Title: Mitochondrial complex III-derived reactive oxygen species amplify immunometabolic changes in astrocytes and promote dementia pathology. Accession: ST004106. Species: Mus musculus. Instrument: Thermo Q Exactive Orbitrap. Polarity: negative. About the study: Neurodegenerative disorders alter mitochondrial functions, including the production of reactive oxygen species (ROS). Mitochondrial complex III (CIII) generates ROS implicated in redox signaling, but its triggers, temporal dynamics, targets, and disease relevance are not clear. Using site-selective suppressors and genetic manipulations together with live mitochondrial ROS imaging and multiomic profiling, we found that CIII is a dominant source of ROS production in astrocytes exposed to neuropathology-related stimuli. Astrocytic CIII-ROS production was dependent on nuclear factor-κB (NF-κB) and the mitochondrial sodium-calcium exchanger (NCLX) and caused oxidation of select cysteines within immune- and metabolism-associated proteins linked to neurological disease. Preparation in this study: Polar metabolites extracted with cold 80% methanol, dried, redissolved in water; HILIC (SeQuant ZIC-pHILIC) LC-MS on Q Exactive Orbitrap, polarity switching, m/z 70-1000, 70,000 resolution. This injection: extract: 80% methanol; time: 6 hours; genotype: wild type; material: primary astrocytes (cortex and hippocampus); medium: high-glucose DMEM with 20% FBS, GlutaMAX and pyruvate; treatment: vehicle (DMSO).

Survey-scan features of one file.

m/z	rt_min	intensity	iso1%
288.986	7.98	3.1e5	-
507.042	7.98	1.8e5	-
270.975	7.98	1.6e5	-
89.020	7.98	1.5e5	-
89.002	7.98	1.3e5	-
447.034	7.98	1.3e5	-
403.058	7.98	9.9e4	-
395.041	7.98	8.6e4	-
287.989	7.98	7.9e4	-
404.059	7.98	5.6e4	-
211.008	7.98	5.1e4	-
217.020	7.98	5.1e4	-
367.027	7.98	5.0e4	-
243.967	7.98	4.9e4	-
269.979	7.98	4.1e4	-
523.017	7.98	3.1e4	-
201.037	8.01	2.9e5	9
373.047	8.01	1.8e5	38
115.021	8.01	1.7e5	-
314.040	8.01	7.4e4	-
455.051	8.01	6.7e4	-
531.003	8.01	5.4e4	-
184.937	8.01	4.9e4	-
477.031	8.01	4.4e4	47
157.011	8.01	4.0e4	-
673.015	8.01	4.0e4	-
114.024	8.01	3.7e4	-
247.013	8.01	3.0e4	-
405.055	8.01	3.0e4	-
88.004	8.03	3.9e5	-
179.056	8.03	1.1e5	-
116.972	8.03	8.9e4	-
192.998	8.03	7.6e4	-
315.036	8.03	6.2e4	-
174.002	8.03	5.5e4	-
613.006	8.03	4.9e4	-
529.036	8.03	4.0e4	-
127.015	8.05	4.3e5	-
116.071	8.05	2.7e5	-
313.026	8.05	2.0e5	-
343.049	8.05	1.6e5	19
221.012	8.05	1.3e5	-
427.036	8.05	1.0e5	30
395.029	8.05	1.0e5	39
567.051	8.05	9.1e4	47
71.014	8.05	6.8e4	-
537.039	8.05	5.4e4	48
448.036	8.05	4.2e4	-
137.940	8.05	3.7e4	-
289.985	8.05	3.5e4	-
141.067	8.05	3.4e4	-
335.021	8.05	3.4e4	-
653.019	8.05	3.3e4	-
525.040	8.05	3.2e4	-
143.046	8.05	3.0e4	-
313.039	8.07	4.3e5	-
146.082	8.07	2.5e5	-
485.047	8.07	1.2e5	46
591.012	8.07	1.1e5	58
455.037	8.07	6.1e4	47
315.023	8.07	5.7e4	-
128.071	8.07	4.9e4	-
201.057	8.07	4.5e4	-
118.969	8.07	4.0e4	-
329.012	8.07	3.1e4	-
508.044	8.09	6.6e4	-
253.030	8.09	3.2e4	-
146.046	8.11	7.1e4	-
509.040	8.11	4.5e4	-
228.085	8.11	4.4e4	-
366.033	8.13	8.0e4	-
288.093	8.15	4.4e4	-
624.109	8.15	4.0e4	-
94.972	8.17	5.4e4	-
648.070	8.17	4.8e4	46
116.067	8.19	8.8e4	-
176.981	8.19	8.4e4	-
174.077	8.19	4.3e4	-
116.065	8.19	4.1e4	-
127.015	8.21	4.4e5	-
116.067	8.21	1.0e5	-
544.104	8.21	4.3e4	-
122.025	8.23	2.4e5	-
564.101	8.23	1.1e5	-
504.092	8.23	5.8e4	-
397.143	8.23	3.4e4	-
482.097	8.25	2.2e5	36
255.132	8.25	1.7e5	13
174.030	8.25	7.9e4	-
681.166	8.25	3.5e4	-
175.061	8.25	3.4e4	-
340.086	8.28	3.9e5	21
400.094	8.28	3.0e5	35
315.141	8.28	1.2e5	24
119.947	8.28	8.2e4	-
542.106	8.28	7.6e4	-
201.018	8.28	7.6e4	-
539.155	8.28	6.9e4	45
457.152	8.28	6.9e4	40
599.165	8.28	6.0e4	48
